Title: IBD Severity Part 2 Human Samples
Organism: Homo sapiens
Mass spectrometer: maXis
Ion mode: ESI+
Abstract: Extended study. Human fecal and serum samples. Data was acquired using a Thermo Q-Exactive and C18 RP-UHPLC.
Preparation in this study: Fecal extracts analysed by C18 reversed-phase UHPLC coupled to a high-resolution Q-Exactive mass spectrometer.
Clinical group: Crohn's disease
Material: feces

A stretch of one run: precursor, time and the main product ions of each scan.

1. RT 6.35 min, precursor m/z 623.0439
204.9750 4
289.9453 6
331.9527 6
349.9684 7
393.9737 10
413.9767 11
415.9722 15
455.9895 15
457.9807 6
475.9940 18
477.9887 27
540.0056 100
541.0073 11
558.0180 34

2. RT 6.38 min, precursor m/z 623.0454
289.9416 7
291.9388 4
331.9541 9
333.9483 5
351.9682 7
353.9575 5
391.9714 5
393.9723 17
396.9703 5
413.9756 6
414.9653 5
415.9724 14
455.9883 17
457.9860 6
475.9918 17
476.9970 6
477.9879 36
540.0062 100
541.0153 16
558.0178 33

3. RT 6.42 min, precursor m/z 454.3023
81.0676 6
83.0899 7
95.0852 5
98.9844 5
109.0983 7
155.0122 6
175.1519 6
282.2772 19
313.2733 100
314.2785 24

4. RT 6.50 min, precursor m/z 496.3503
86.0949 7
104.1059 24
105.1118 3
124.9996 9
163.0137 2
173.0857 2
184.0737 100
185.0762 6
313.2779 7
314.2894 2
478.3249 5

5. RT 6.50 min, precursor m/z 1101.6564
343.2260 100

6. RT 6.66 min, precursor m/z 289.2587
67.0545 21
79.0546 34
81.0703 81
91.0546 55
93.0699 78
95.0858 88
105.0697 77
107.0857 100
109.1008 61
119.0856 72
121.1014 69
131.0847 23
133.1013 39
135.1165 42
145.1015 28
147.1161 31
149.1327 47
159.1165 37
161.1323 29
163.1478 16
175.1483 23
215.1806 17

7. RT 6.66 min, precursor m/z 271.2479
79.0541 16
81.0706 26
91.0543 36
93.0696 60
95.0852 44
105.0697 100
107.0854 48
109.1016 30
117.0701 20
119.0857 72
121.1015 36
131.0851 51
133.1023 37
145.1013 60
147.1165 35
149.1313 19
159.1169 53
161.1325 28
173.1315 25
175.1473 15
201.1637 20
215.1805 32

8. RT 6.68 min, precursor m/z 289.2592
69.0707 18
79.0543 54
81.0705 91
91.0545 40
93.0697 82
95.0856 100
105.0703 81
107.0858 76
109.1009 72
119.0856 74
121.1002 66
123.1170 25
131.0856 29
133.1005 40
135.1173 29
145.1003 17
147.1154 28
149.1328 48
159.1176 19
161.1317 26
163.1471 20
175.1483 24

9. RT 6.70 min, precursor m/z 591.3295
81.0703 4
93.0694 3
124.0749 3
166.0841 3
180.1016 41
181.1076 9
220.9376 2
284.1226 3
299.1346 8
301.1552 100
302.1584 16
303.1687 12
466.2370 11
588.4130 8
589.4035 4

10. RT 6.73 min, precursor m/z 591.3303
180.1011 34
301.1536 100
302.1605 21
303.1686 13
304.1798 5
326.9133 6
466.2381 16
467.2372 5
531.5034 4
588.4137 6

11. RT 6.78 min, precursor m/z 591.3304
124.0742 4
180.1027 40
299.1477 2
301.1552 100
302.1605 23
303.1718 22
304.1696 6
466.2372 9

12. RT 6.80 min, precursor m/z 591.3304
124.0760 5
180.1018 39
181.1029 3
299.1393 4
301.1544 100
302.1565 13
303.1712 21
304.1713 5
466.2293 7
467.2373 2
